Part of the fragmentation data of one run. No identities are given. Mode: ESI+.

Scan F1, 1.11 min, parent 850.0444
m/z: 132.989 316.971 436.838 482.050 564.420 654.011 754.795 807.998 809.001 809.079
Relative: 9 9 9 10 10 13 11 100 49 14

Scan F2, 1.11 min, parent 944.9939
m/z: 132.987 135.000 528.957 664.720 677.103 703.772 709.220 810.708 942.389 944.991
Relative: 51 43 27 35 32 46 28 30 28 100

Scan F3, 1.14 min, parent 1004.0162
m/z: 87.095 135.000 565.989 584.170 735.996 943.985 944.986 945.406 945.971 958.002
Relative: 11 13 9 10 14 100 24 10 11 9

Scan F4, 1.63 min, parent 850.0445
m/z: 241.111 459.195 624.848 685.056 728.106 735.532 807.999 809.006 809.124 809.999
Relative: 11 12 10 11 12 11 100 19 10 10

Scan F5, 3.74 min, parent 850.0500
m/z: 129.048 157.084 314.216 318.087 422.242 451.949 499.857 717.950 722.078 807.998
Relative: 15 12 11 11 11 11 12 13 11 100

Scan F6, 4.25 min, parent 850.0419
m/z: 80.947 96.921 125.031 448.936 490.941 561.825 748.636 773.732 808.001 808.998
Relative: 14 11 14 13 17 11 12 12 100 33

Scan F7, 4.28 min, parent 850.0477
m/z: 193.873 334.902 337.103 448.986 604.973 658.813 688.906 700.622 808.001 808.992
Relative: 14 14 18 13 15 13 13 13 100 23

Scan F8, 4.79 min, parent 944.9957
m/z: 103.133 175.032 196.091 313.167 327.875 400.993 529.935 793.626 853.708 944.999
Relative: 83 59 61 56 75 62 60 61 59 100

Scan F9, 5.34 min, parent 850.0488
m/z: 281.762 310.912 396.975 408.238 478.834 583.982 662.625 670.802 679.997 807.996
Relative: 14 15 12 12 13 13 16 12 12 100

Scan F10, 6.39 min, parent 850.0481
m/z: 82.940 132.101 184.077 218.969 350.888 575.496 577.931 591.447 808.000 809.007
Relative: 13 13 11 13 12 12 12 12 100 32

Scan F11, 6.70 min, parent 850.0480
m/z: 117.090 149.030 175.138 215.156 233.174 577.523 662.622 693.981 807.997 809.002
Relative: 39 18 32 16 14 16 17 16 100 21

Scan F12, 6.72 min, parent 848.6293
m/z: 117.087 175.132 176.133 184.073 220.035 233.172 233.213 292.225 807.999 809.013
Relative: 23 52 40 21 19 21 18 19 100 19

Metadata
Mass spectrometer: maXis
Study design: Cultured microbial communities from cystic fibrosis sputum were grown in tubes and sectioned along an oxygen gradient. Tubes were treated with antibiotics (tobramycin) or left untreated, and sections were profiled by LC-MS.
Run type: blank
Dataset: 3D WinCF Tubes
Keywords: cystic fibrosis
MassIVE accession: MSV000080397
